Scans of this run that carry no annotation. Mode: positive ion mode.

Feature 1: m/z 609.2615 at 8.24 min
large (above 25% of base peak): m/z 200.950 609.270
small (below 25%): m/z 119.087 262.915 289.162 308.292 339.278 411.252 536.228 550.261 564.147 565.286 592.250 607.412

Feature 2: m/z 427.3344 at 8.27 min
large (above 25% of base peak): m/z 137.130 427.340
small (below 25%): m/z 96.091 123.114 155.109 165.087 180.909 201.125 204.088 211.151 257.266 314.215 331.211 343.259

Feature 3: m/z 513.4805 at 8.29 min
large (above 25% of base peak): m/z 139.110 239.234 257.246 258.247
small (below 25%): m/z 95.087 109.103 123.115 137.065 165.163 188.177 201.187 240.245 275.257 496.359

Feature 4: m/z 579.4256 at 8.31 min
large (above 25% of base peak): m/z 301.211 302.215
small (below 25%): m/z 151.110 221.122 246.955 299.218 301.253 303.218 332.251 333.250 389.212 519.429 576.451 576.489

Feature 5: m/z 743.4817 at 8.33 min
large (above 25% of base peak): m/z 743.488
small (below 25%): m/z 111.078 174.950 226.952 301.207 336.921 350.238 354.305 381.076 404.923 442.865 454.170 473.162 515.047

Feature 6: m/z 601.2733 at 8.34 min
large (above 25% of base peak): m/z 155.107 521.324 522.342
small (below 25%): m/z 156.112 175.029 200.953 211.142 355.205 378.245 503.330 506.438 519.106 522.325 557.241

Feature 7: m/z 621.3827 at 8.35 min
large (above 25% of base peak): m/z 164.922 242.928 251.094 276.166 336.924 465.298 503.316 503.323 506.349 529.226 529.326 530.330 534.205 619.261

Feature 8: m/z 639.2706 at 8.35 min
large (above 25% of base peak): m/z 565.245 566.246 580.265 639.279
small (below 25%): m/z 173.096 174.106 174.137 207.113 226.951 353.296 581.269 607.269 637.262 637.413

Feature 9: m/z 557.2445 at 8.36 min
large (above 25% of base peak): m/z 539.234 555.240 557.249
small (below 25%): m/z 111.979 137.132 200.949 236.072 301.207 393.318 428.270 487.266 510.144 513.256 540.245

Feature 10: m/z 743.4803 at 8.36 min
large (above 25% of base peak): m/z 129.993 200.948 213.136 226.954 293.254 301.145 336.927 373.915 404.910 431.237 491.387 536.231 663.446 725.395

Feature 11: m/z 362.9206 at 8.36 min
large (above 25% of base peak): m/z 143.085 155.104 158.961 176.977 226.949 227.957 284.943 296.237 321.209 339.219 350.185 357.264 361.243 361.311

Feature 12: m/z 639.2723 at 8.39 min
large (above 25% of base peak): m/z 306.251 327.227 333.249 353.312 465.229 480.247 550.255 559.232 565.247 566.260 580.269 581.282 596.291 607.250

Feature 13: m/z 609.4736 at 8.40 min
large (above 25% of base peak): m/z 327.227
small (below 25%): m/z 328.229

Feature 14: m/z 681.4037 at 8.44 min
large (above 25% of base peak): m/z 200.150 248.249 327.230 343.943 349.677 363.237 523.306 528.329 528.889 553.241 635.298 678.040 678.480 679.406

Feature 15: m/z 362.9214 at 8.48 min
large (above 25% of base peak): m/z 90.977 158.963 226.950 303.114 305.130 322.178 361.249 361.324
small (below 25%): m/z 121.100 177.089 284.869 290.771 319.034 341.234

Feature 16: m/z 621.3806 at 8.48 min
large (above 25% of base peak): m/z 124.048 142.944 263.124 263.166 265.960 503.324 504.286 529.332 618.463 619.375 619.434
small (below 25%): m/z 157.053 261.107 504.322

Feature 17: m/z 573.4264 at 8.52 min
large (above 25% of base peak): m/z 117.956 171.999 177.158 217.198 226.950 301.211 330.147 332.930 337.174 371.273 436.365 518.246 526.342 571.438

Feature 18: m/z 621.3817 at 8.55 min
large (above 25% of base peak): m/z 125.058 158.962 274.148 315.217 353.241 376.246 390.276 439.800 503.328 517.354 529.340 618.468 619.375 619.422

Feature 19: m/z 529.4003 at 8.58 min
large (above 25% of base peak): m/z 129.989 142.937 158.966 161.135 249.155 298.312 327.219 375.232 416.389 471.263 479.355 488.333 509.321 511.426

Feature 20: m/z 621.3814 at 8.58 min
large (above 25% of base peak): m/z 529.325 621.390
small (below 25%): m/z 177.085 287.161 293.145 503.300 517.324 530.338 545.269 546.252 561.260 586.686 605.277 619.374

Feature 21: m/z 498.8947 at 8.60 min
large (above 25% of base peak): m/z 226.948 227.953 362.926
small (below 25%): m/z 158.961 165.089 260.172 294.935 329.238 372.096 437.295 485.847 496.337 497.320 497.376

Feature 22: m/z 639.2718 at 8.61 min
large (above 25% of base peak): m/z 226.956 535.271 552.273 621.285 639.276
small (below 25%): m/z 131.089 295.138 349.195 353.246 493.205 579.252 580.270 581.277 637.283

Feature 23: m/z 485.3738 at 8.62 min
large (above 25% of base peak): m/z 485.379
small (below 25%): m/z 95.085 111.115 128.952 158.957 275.122 291.056 297.172 377.197 427.311 463.227 464.508 479.220 483.337

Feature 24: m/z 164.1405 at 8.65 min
large (above 25% of base peak): m/z 120.079 134.096 135.104
small (below 25%): m/z 106.066 107.071 110.065 115.056 121.082 135.879 148.113 149.120 149.811

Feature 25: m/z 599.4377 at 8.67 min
large (above 25% of base peak): m/z 131.087 134.107 200.958 217.940 226.951 242.865 256.261 262.917 305.157 365.138 453.325 521.328 596.184 597.198

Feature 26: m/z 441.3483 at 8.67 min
large (above 25% of base peak): m/z 441.352
small (below 25%): m/z 133.107 169.025 173.075 184.882 187.143 210.919 253.202 275.204 309.207 323.246 341.186 371.160 426.340

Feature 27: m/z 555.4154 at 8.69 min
large (above 25% of base peak): m/z 555.422
small (below 25%): m/z 97.114 200.950 216.034 227.083 313.270 341.201 353.244 379.334 421.216 452.818 487.284 524.371 536.425

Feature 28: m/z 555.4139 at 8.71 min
large (above 25% of base peak): m/z 158.966 164.921 200.949 216.923 230.180 296.865 351.211 353.232 374.855 383.283 426.251 484.323 513.193 553.398

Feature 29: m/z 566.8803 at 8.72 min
large (above 25% of base peak): m/z 158.963 226.951
small (below 25%): m/z 159.118 226.919 277.188 336.217 367.177 372.143 397.168 418.175 521.295 529.314 564.278 566.886

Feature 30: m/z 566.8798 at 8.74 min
large (above 25% of base peak): m/z 226.950
small (below 25%): m/z 101.118 158.964 175.095 187.154 227.958 281.941 283.176 294.882 315.896 364.109 367.325 411.147 525.447

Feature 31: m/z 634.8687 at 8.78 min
large (above 25% of base peak): m/z 226.950
small (below 25%): m/z 158.963 159.968 215.988 274.193 294.935 305.242 324.175 341.243 360.859 362.926 447.309 631.506 633.349

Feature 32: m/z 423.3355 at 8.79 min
large (above 25% of base peak): m/z 133.098 147.084 158.962 171.113 209.074 217.119 220.230 237.098 293.153 325.298 328.262 343.165 363.256 382.310

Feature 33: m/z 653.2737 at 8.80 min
large (above 25% of base peak): m/z 226.949 329.099 597.224 598.219 653.281
small (below 25%): m/z 175.021 239.041 310.928 311.084 447.131 573.415 575.280 599.201 600.238

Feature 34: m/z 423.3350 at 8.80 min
large (above 25% of base peak): m/z 197.126 216.916 217.083 221.945 226.951 308.910 353.259 372.024

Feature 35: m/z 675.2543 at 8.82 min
large (above 25% of base peak): m/z 200.951 336.931 387.250 407.144
small (below 25%): m/z 220.929 246.092 249.152 276.940 362.916 389.324 404.918 437.907 607.548 673.438

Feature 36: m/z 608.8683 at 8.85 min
large (above 25% of base peak): m/z 200.951 336.923
small (below 25%): m/z 197.981 200.913 229.069 289.140 337.944 340.230 363.163 404.914 473.204 484.207 487.308 513.340

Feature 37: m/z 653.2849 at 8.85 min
large (above 25% of base peak): m/z 565.288 566.289 567.303 653.294
small (below 25%): m/z 200.963 242.924 245.920 378.912 404.918 463.303 561.252 620.404 621.275 651.418

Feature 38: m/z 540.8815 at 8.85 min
large (above 25% of base peak): m/z 200.951
small (below 25%): m/z 129.982 160.115 191.100 201.963 212.761 232.137 237.112 289.252 336.942 476.300 538.296 539.290 539.332

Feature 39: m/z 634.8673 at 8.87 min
large (above 25% of base peak): m/z 158.963 226.950
small (below 25%): m/z 164.920 223.096 232.971 242.930 244.132 289.150 331.245 337.183 377.203 430.921 549.416 571.161

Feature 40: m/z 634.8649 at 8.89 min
large (above 25% of base peak): m/z 226.948 227.950
small (below 25%): m/z 90.977 142.936 158.964 198.185 278.219 279.120 289.159 294.863 294.937 365.441 470.160 631.441

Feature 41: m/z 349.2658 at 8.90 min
large (above 25% of base peak): m/z 174.904 319.157

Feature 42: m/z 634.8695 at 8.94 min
large (above 25% of base peak): m/z 158.967 226.949 294.937 329.242
small (below 25%): m/z 159.960 227.951 244.964 330.870 430.907 437.330 481.328 517.322 534.206 590.473

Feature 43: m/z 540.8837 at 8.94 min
large (above 25% of base peak): m/z 200.951
small (below 25%): m/z 90.976 129.982 158.961 226.944 249.105 268.929 326.299 350.238 403.124 475.247 499.334 510.356 539.366

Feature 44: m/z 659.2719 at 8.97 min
large (above 25% of base peak): m/z 150.130 216.927 270.916 329.243 335.151 499.275 522.340 553.255 589.438 606.294 628.265 629.258 630.280 656.352

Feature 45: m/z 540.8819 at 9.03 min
large (above 25% of base peak): m/z 200.949
small (below 25%): m/z 132.988 184.885 199.980 215.134 226.954 227.173 235.247 251.186 307.903 355.250 427.287 538.411 539.343

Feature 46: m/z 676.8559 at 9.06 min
large (above 25% of base peak): m/z 200.950 336.933 404.904
small (below 25%): m/z 111.076 132.969 133.098 201.956 225.186 226.950 259.172 268.936 287.141 600.355 645.403

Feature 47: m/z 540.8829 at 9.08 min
large (above 25% of base peak): m/z 200.950
small (below 25%): m/z 123.119 132.962 138.085 151.146 158.964 159.972 190.164 226.947 363.266 453.835 476.341 521.594 527.227

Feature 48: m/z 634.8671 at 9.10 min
large (above 25% of base peak): m/z 226.950 362.923
small (below 25%): m/z 158.961 200.947 238.161 289.171 294.944 295.898 336.934 342.246 363.250 567.444 575.265 631.463

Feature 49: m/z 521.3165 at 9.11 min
large (above 25% of base peak): m/z 142.938 143.939 158.964 200.946 277.176 319.183 351.210 361.273 385.170 455.345 489.315
small (below 25%): m/z 341.918 423.358 519.446

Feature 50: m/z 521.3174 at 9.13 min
large (above 25% of base peak): m/z 521.325
small (below 25%): m/z 142.937 158.962 200.952 226.948 237.066 250.892 252.876 315.132 385.236 463.368 479.350 519.273 519.405

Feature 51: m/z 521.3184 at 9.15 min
large (above 25% of base peak): m/z 142.938 521.324
small (below 25%): m/z 158.972 200.944 226.951 271.126 302.881 314.998 353.231 387.168 452.368 455.336 482.331 519.349

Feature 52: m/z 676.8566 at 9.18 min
large (above 25% of base peak): m/z 200.949 226.950 336.924
small (below 25%): m/z 203.063 265.967 266.188 280.133 394.294 406.837 433.899 469.896 605.389 611.437 648.310

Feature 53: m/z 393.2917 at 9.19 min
large (above 25% of base peak): m/z 149.022
small (below 25%): m/z 61.953 121.028 122.032 150.026 151.024 159.123 169.044 263.160 281.179 294.309 296.885 361.240 393.294

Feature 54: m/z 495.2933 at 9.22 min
large (above 25% of base peak): m/z 158.965 220.936 226.953 230.933 291.897 357.276 381.299 413.261 416.314 433.270 478.286 479.318
small (below 25%): m/z 357.837 493.420

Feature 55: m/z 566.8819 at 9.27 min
large (above 25% of base peak): m/z 158.964 226.950
small (below 25%): m/z 173.085 207.101 227.964 247.138 294.943 295.934 405.178 409.307 481.277 496.280 527.426 564.388

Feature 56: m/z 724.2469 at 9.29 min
large (above 25% of base peak): m/z 404.917 683.233 684.233 685.236 686.224
small (below 25%): m/z 158.957 158.976 315.122 353.183 381.931 397.298 540.901 685.407 722.445

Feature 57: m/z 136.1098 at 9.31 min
large (above 25% of base peak): m/z 120.082 121.089
small (below 25%): m/z 57.889 91.057 93.070 104.049 105.062 106.068 107.065 115.050 119.072 122.090 134.098 136.113

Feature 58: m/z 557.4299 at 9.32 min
large (above 25% of base peak): m/z 158.961 200.960 202.953 216.921 217.078 220.939 226.958 227.955 230.918 243.944 287.935 433.257 530.845 555.426

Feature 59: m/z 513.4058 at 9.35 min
large (above 25% of base peak): m/z 513.412
small (below 25%): m/z 107.963 128.957 158.966 174.940 200.950 242.922 249.159 307.070 326.177 474.363 476.372 488.881 511.319

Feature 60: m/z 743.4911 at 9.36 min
large (above 25% of base peak): m/z 200.953 226.948 265.964 336.926 404.923
small (below 25%): m/z 134.846 179.102 367.062 468.175 469.943 590.937 606.324 624.517 733.076

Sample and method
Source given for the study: Scleractinia
Acquired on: maXis
Preparation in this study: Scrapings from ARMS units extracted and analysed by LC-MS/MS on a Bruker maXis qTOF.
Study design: Scrapings from autonomous reef monitoring structures (ARMS) deployed around Papua New Guinea along a known pH gradient were profiled by LC-MS. The study aims to relate the metabolomes of the reef communities to the pH gradient.
Sample: method: maXis qTOF LC-MS; material: ARMS unit scrapings; setting: coral reef with pH gradient, Papua New Guinea
Title: Papua New Guinea pH gradient ARMS
Accession: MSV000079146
